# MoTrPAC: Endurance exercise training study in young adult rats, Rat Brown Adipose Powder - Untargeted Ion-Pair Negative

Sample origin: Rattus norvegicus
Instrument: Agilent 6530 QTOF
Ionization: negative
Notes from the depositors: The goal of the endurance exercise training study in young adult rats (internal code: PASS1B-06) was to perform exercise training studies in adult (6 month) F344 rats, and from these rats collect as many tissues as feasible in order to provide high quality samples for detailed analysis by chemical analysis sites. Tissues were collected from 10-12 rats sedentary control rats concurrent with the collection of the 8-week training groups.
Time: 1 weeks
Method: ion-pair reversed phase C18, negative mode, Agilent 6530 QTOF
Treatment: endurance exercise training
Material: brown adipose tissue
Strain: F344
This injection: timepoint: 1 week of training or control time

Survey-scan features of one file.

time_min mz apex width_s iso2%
10.98 835.041 2.5e3 6 -
10.99 1078.929 9.0e3 12 -
10.99 590.942 4.9e3 11 -
11.01 739.203 5.5e3 11 -
11.01 549.952 4.1e3 16 -
11.01 824.180 2.7e3 11 -
11.01 1109.859 2.2e3 8 -
11.01 559.904 2.1e3 10 -
11.03 634.930 6.6e3 14 -
11.03 1100.910 4.2e3 8 17
11.03 1122.893 3.2e3 9 -
11.04 643.882 2.9e3 13 -
11.06 748.114 3.4e3 7 -
11.06 974.839 2.6e3 14 -
11.08 462.191 4.8e3 12 -
11.08 697.925 3.3e3 11 -
11.09 719.908 6.4e3 14 -
11.09 804.885 3.9e3 14 -
11.09 889.863 3.6e3 14 -
11.11 316.922 2.4e3 10 -
11.13 772.180 2.1e3 7 -
11.16 749.925 4.4e3 12 17
11.16 231.944 2.5e3 14 -
11.18 141.017 2.6e3 13 -
11.21 115.921 9.5e3 12 -
11.21 100.934 8.1e3 15 -
11.21 194.989 6.4e3 7 -
11.21 161.914 5.7e3 11 -
11.21 395.149 5.0e3 11 -
11.21 116.928 4.4e3 12 -
11.21 99.926 2.4e3 13 -
11.21 590.964 2.3e3 7 -
11.21 911.764 2.0e3 10 -
11.23 800.145 7.2e3 6 -
11.23 741.809 3.4e3 12 -
11.23 241.010 3.2e3 8 -
11.23 656.832 3.0e3 12 -
11.23 826.787 2.7e3 13 -
11.23 823.117 2.5e3 6 -
11.23 379.297 2.5e3 5 -
11.23 792.175 2.3e3 8 -
11.23 128.950 2.1e3 11 -
11.23 822.125 2.1e3 6 -
11.24 951.135 4.1e3 6 31
11.24 401.899 3.8e3 15 -
11.24 486.876 3.6e3 14 -
11.24 571.854 3.5e3 14 -
11.24 125.983 2.8e3 8 -
11.24 133.924 2.3e3 10 -
11.24 162.983 2.1e3 9 -
11.26 112.986 2.0e3 8 -
11.28 1146.066 7.1e3 10 20
11.28 63.993 7.0e3 10 -
11.28 131.945 4.9e3 31 -
11.28 126.988 4.2e3 11 -
11.28 561.540 3.6e3 8 -
11.29 226.995 4.2e3 6 -
11.29 1097.629 3.3e3 5 -
11.31 1093.659 5.4e3 6 -
11.31 1127.095 5.2e3 8 52
11.31 207.012 2.5e3 6 -
11.33 1104.148 4.3e3 5 -
11.33 546.076 4.0e3 6 -
11.33 1131.103 3.6e3 6 31
11.33 1153.085 2.8e3 6 29
11.33 1115.640 2.6e3 6 -
11.33 1149.077 2.3e3 8 -
11.34 602.207 2.4e3 11 -
11.34 618.201 2.3e3 9 -
11.36 940.618 4.9e3 5 -
11.36 951.610 2.7e3 5 -
11.38 867.045 3.2e3 6 -
11.38 1014.147 2.5e3 5 -
11.38 1172.642 2.1e3 4 -
11.39 852.139 6.8e3 6 14
11.39 1182.630 5.1e3 5 -
11.39 1193.621 4.2e3 4 -
11.39 999.315 3.9e3 7 20
11.39 1172.142 3.9e3 4 -
11.39 889.026 3.5e3 6 -
11.39 1183.133 3.4e3 5 -
11.39 886.059 2.8e3 6 -
11.39 382.549 2.3e3 7 -
11.39 1106.273 2.2e3 7 -
11.39 799.080 2.1e3 4 -
11.39 974.004 2.1e3 6 -
11.41 1064.998 9.6e3 7 13
11.41 1149.974 5.5e3 8 12
11.41 908.041 2.3e3 7 -
11.41 1084.291 2.2e3 7 28
11.44 415.210 2.5e3 6 -
11.44 478.185 2.0e3 7 -
11.48 402.296 6.3e3 7 -
11.48 399.321 5.9e3 8 -
11.48 339.300 3.1e3 8 -
11.49 915.075 9.3e3 6 15
11.49 852.085 8.0e3 6 18
11.49 1022.035 5.6e3 6 19
11.49 1107.013 4.7e3 6 -
11.49 549.167 3.3e3 5 -
